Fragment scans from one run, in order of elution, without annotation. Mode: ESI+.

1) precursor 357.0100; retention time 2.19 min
moderate: 247.1421	293.0849	310.1167	311.8732	312.8838	338.0792
major: 295.0383	297.0295	311.0770	339.0222

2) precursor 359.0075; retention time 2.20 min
moderate: 271.1150	314.0091
major: 239.1083	247.0307	297.0275	299.0871	312.9699	340.2284	341.1698	342.0553

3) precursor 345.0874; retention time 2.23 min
moderate: 226.2754	256.9872	261.2839	270.1805	285.7842	287.1033	299.9967	301.0722
major: 327.1199	328.1727

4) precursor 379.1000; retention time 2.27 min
moderate: 149.0710	195.0423	259.0257	318.9674
major: 288.9949	321.0499	332.9846

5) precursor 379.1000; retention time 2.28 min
minor: 287.1996	362.1974
moderate: 332.8778	336.2920	360.2361	361.1683
major: 320.9637

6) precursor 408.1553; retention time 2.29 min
moderate: 165.0311
major: 195.0419	321.0503

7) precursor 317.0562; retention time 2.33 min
moderate: 114.9743	219.2216	274.9347	285.1867	289.1601	298.2467
major: 256.8737	270.9799	299.1981	300.1635

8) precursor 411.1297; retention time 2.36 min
moderate: 197.0572	353.0768
major: 127.0156	227.0683

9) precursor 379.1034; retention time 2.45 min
minor: 230.1328
moderate: 361.2461
major: 320.9979

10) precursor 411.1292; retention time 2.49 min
minor: 91.8742	384.1275
moderate: 197.0576	351.1288	353.0759	369.1417
major: 127.0154	227.0683

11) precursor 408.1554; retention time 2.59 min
minor: 254.0933
moderate: 165.0309
major: 195.0419	321.0501

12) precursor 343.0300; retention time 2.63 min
major: 197.0861	243.1573	255.2028	261.1473	269.2359	281.0332	282.2157	299.1771	325.0722	326.2998

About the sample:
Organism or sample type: Homo sapiens
MS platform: LTQ Velos ETD
Material: blood plasma
Method: LC-MS/MS lipidomics, positive mode
Clinical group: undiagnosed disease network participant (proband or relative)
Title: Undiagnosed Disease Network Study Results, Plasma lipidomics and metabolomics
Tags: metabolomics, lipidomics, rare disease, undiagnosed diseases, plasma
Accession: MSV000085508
